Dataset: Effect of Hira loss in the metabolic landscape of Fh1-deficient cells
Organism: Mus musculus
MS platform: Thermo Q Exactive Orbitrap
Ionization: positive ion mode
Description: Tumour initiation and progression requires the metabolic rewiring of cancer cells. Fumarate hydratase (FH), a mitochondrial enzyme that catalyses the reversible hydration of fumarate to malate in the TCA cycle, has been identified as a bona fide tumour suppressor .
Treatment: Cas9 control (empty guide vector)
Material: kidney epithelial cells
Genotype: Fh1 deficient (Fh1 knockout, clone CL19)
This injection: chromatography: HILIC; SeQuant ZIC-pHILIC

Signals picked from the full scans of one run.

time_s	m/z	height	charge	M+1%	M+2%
99	113.090	4.8e5	-	-	-
99	130.123	4.8e5	-	-	-
99	128.070	3.8e5	-	-	-
99	168.113	3.6e5	-	-	-
99	97.040	3.4e5	-	-	-
99	610.539	3.1e5	-	-	-
99	172.110	2.7e5	-	-	-
100	168.123	4.8e5	-	-	-
100	421.199	4.4e5	-	-	-
100	791.623	4.0e5	-	-	-
100	799.638	3.3e5	-	-	-
100	136.087	3.0e5	-	-	-
100	229.118	2.5e5	-	-	-
101	213.094	2.1e6	-	-	-
101	194.117	1.9e6	-	-	-
101	242.099	1.8e6	-	-	-
101	148.042	1.4e6	-	-	-
101	202.107	1.1e6	-	-	-
101	120.065	7.9e5	-	-	-
101	213.123	7.8e5	-	-	-
101	271.074	7.4e5	-	-	-
101	129.066	4.8e5	-	-	-
101	184.097	4.8e5	-	-	-
101	219.112	4.7e5	-	-	-
101	302.305	3.9e5	-	-	-
101	81.505	3.9e5	-	-	-
101	221.115	3.6e5	-	-	-
101	188.092	3.6e5	-	-	-
101	324.091	3.4e5	-	-	-
102	382.200	1.4e6	-	-	-
102	374.062	7.0e5	-	-	-
102	453.187	6.6e5	-	-	-
102	205.037	5.5e5	-	-	-
102	196.080	4.8e5	-	-	-
102	301.293	4.6e5	-	-	-
102	146.027	4.3e5	-	-	-
102	638.570	3.5e5	-	-	-
102	660.554	3.5e5	-	-	-
102	802.628	3.4e5	-	-	-
102	401.194	3.0e5	-	-	-
102	555.235	2.6e5	-	-	-
102	336.180	2.6e5	-	-	-
102	272.106	2.6e5	-	-	-
102	216.066	2.5e5	-	-	-
103	355.063	1.0e6	-	-	-
103	231.133	8.8e5	-	-	-
103	157.170	5.8e5	-	-	-
103	100.076	4.4e5	-	-	-
103	87.510	4.3e5	-	-	-
103	646.575	3.7e5	-	-	-
103	317.170	3.7e5	-	-	-
103	841.647	3.6e5	-	-	-
103	447.690	3.5e5	-	-	-
103	409.174	3.2e5	-	-	-
103	749.614	2.7e5	-	-	-
103	129.102	2.4e5	-	-	-
105	273.090	1.8e6	1	26	-
105	113.071	5.9e5	-	-	-
105	386.377	4.9e5	-	-	-
105	511.377	3.9e5	-	-	-
105	190.957	3.0e5	-	-	-
105	196.648	2.7e5	-	-	-
106	315.158	2.2e6	1	11	-
106	86.060	1.1e6	-	-	-
106	146.081	6.6e5	-	-	-
106	346.031	5.2e5	-	-	-
106	161.092	4.8e5	-	-	-
106	862.628	4.1e5	-	-	-
106	448.192	3.6e5	-	-	-
106	611.184	2.6e5	-	-	-
106	339.621	2.3e5	-	-	-
107	257.153	1.6e6	-	-	-
107	212.081	1.3e6	-	-	-
107	195.088	9.8e5	-	-	-
107	298.096	8.1e5	-	-	-
107	212.112	7.0e5	-	-	-
107	74.060	5.7e5	-	-	-
107	212.075	4.8e5	-	-	-
107	168.069	4.7e5	-	-	-
107	291.101	4.7e5	-	-	-
107	111.117	4.5e5	-	-	-
107	110.060	3.2e5	-	-	-
107	101.060	3.2e5	-	-	-
107	147.168	3.0e5	-	-	-
107	96.064	2.9e5	-	-	-
107	800.649	2.7e5	-	-	-
107	212.014	2.0e5	-	-	-
107	706.569	1.9e5	-	-	-
108	323.174	6.6e5	-	-	-
108	139.050	5.0e5	-	-	-
108	98.984	4.4e5	-	-	-
108	129.138	3.5e5	-	-	-
108	826.628	2.6e5	-	-	-
108	312.158	2.4e5	-	-	-
108	803.632	2.3e5	-	-	-
108	757.590	2.3e5	-	-	-
108	162.043	2.2e5	-	-	-
108	106.086	2.2e5	-	-	-
109	656.251	1.0e6	-	-	-
109	118.122	8.7e5	-	-	-
